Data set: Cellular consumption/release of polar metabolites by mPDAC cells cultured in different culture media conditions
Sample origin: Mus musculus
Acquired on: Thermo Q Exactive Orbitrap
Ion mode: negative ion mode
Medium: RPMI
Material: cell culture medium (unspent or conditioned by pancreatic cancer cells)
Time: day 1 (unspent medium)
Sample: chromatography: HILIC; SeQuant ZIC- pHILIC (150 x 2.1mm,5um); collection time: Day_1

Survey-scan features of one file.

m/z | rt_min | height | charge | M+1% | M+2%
205.037 | 13.17 | 2.0e4 | - | - | -
159.621 | 13.17 | 2.0e4 | - | - | -
121.034 | 13.17 | 1.8e4 | - | - | -
130.088 | 13.19 | 1.9e4 | - | - | -
147.041 | 13.21 | 2.4e4 | - | - | -
662.404 | 13.21 | 2.1e4 | - | - | -
553.903 | 13.21 | 2.1e4 | - | - | -
668.100 | 13.21 | 1.8e4 | - | - | -
252.926 | 13.23 | 1.1e5 | - | - | -
364.892 | 13.23 | 3.5e4 | - | - | -
668.061 | 13.23 | 2.6e4 | - | - | -
553.919 | 13.23 | 1.9e4 | - | - | -
436.138 | 13.25 | 1.9e5 | - | - | -
94.978 | 13.25 | 7.6e4 | - | - | -
464.175 | 13.25 | 2.1e4 | - | - | -
94.978 | 13.27 | 8.0e4 | - | - | -
140.073 | 13.27 | 2.4e4 | - | - | -
127.949 | 13.27 | 1.9e4 | - | - | -
435.134 | 13.27 | 1.9e4 | - | - | -
222.917 | 13.29 | 2.4e4 | - | - | -
164.037 | 13.29 | 2.0e4 | - | - | -
94.994 | 13.31 | 9.8e4 | - | - | -
865.168 | 13.31 | 2.1e4 | - | - | -
428.840 | 13.31 | 2.1e4 | - | - | -
260.764 | 13.31 | 1.9e4 | - | - | -
154.967 | 13.33 | 8.9e4 | - | - | -
227.131 | 13.33 | 2.3e4 | - | - | -
448.849 | 13.33 | 2.1e4 | - | - | -
212.930 | 13.33 | 1.9e4 | - | - | -
370.872 | 13.35 | 9.4e4 | - | - | -
480.155 | 13.35 | 7.6e4 | - | - | -
209.936 | 13.35 | 7.2e4 | - | - | -
115.004 | 13.35 | 4.0e4 | - | - | -
220.938 | 13.35 | 3.4e4 | - | - | -
159.561 | 13.35 | 3.2e4 | - | - | -
234.916 | 13.35 | 2.7e4 | - | - | -
159.067 | 13.35 | 2.0e4 | - | - | -
184.969 | 13.37 | 5.2e4 | - | - | -
270.937 | 13.37 | 3.6e4 | - | - | -
424.058 | 13.37 | 3.0e4 | - | - | -
340.995 | 13.37 | 2.1e4 | - | - | -
330.864 | 13.39 | 4.6e4 | - | - | -
320.898 | 13.39 | 4.2e4 | - | - | -
254.884 | 13.41 | 2.0e5 | - | - | -
348.915 | 13.41 | 4.6e4 | - | - | -
138.021 | 13.41 | 2.1e4 | - | - | -
105.039 | 13.41 | 2.1e4 | - | - | -
236.923 | 13.41 | 1.9e4 | - | - | -
118.999 | 13.41 | 1.9e4 | - | - | -
159.615 | 13.41 | 1.8e4 | - | - | -
468.110 | 13.43 | 3.3e4 | - | - | -
412.095 | 13.43 | 2.6e4 | - | - | -
398.876 | 13.43 | 2.3e4 | - | - | -
330.904 | 13.45 | 4.4e4 | - | - | -
115.004 | 13.45 | 4.3e4 | - | - | -
140.920 | 13.45 | 3.7e4 | - | - | -
463.858 | 13.45 | 1.9e4 | - | - | -
638.233 | 13.47 | 3.8e4 | - | - | -
287.914 | 13.49 | 2.9e4 | - | - | -
288.911 | 13.51 | 6.7e4 | - | - | -
172.971 | 13.51 | 4.7e4 | - | - | -
194.941 | 13.51 | 4.2e4 | - | - | -
426.893 | 13.51 | 2.2e4 | - | - | -
335.085 | 13.51 | 2.0e4 | - | - | -
312.893 | 13.51 | 2.0e4 | - | - | -
489.070 | 13.53 | 2.3e4 | - | - | -
420.858 | 13.53 | 2.2e4 | - | - | -
94.978 | 13.55 | 8.6e4 | - | - | -
173.011 | 13.55 | 4.2e4 | - | - | -
134.974 | 13.55 | 3.5e4 | - | - | -
335.905 | 13.55 | 2.9e4 | - | - | -
485.137 | 13.55 | 2.5e4 | - | - | -
408.902 | 13.55 | 2.5e4 | - | - | -
668.092 | 13.55 | 2.2e4 | 2 | 86 | -
253.885 | 13.55 | 2.2e4 | - | - | -
498.834 | 13.55 | 2.1e4 | - | - | -
297.919 | 13.55 | 2.1e4 | - | - | -
376.894 | 13.55 | 1.8e4 | - | - | -
122.968 | 13.57 | 8.1e4 | - | - | -
414.879 | 13.57 | 3.9e4 | - | - | -
474.846 | 13.57 | 3.3e4 | - | - | -
89.044 | 13.57 | 2.5e4 | - | - | -
865.182 | 13.57 | 2.3e4 | - | - | -
253.925 | 13.59 | 1.9e4 | - | - | -
135.946 | 13.62 | 1.1e5 | - | - | -
172.971 | 13.62 | 5.6e4 | - | - | -
485.883 | 13.62 | 2.8e4 | - | - | -
486.880 | 13.62 | 2.3e4 | - | - | -
467.144 | 13.62 | 2.2e4 | - | - | -
133.034 | 13.62 | 1.9e4 | - | - | -
104.004 | 13.64 | 3.0e4 | - | - | -
94.990 | 13.64 | 2.6e4 | - | - | -
406.906 | 13.66 | 1.5e5 | - | - | -
411.093 | 13.66 | 1.3e5 | - | - | -
372.869 | 13.66 | 2.3e4 | - | - | -
360.891 | 13.66 | 2.1e4 | - | - | -
211.933 | 13.68 | 3.1e4 | - | - | -
428.840 | 13.68 | 1.9e4 | - | - | -
423.934 | 13.68 | 1.8e4 | - | - | -
492.856 | 13.68 | 1.8e4 | - | - | -
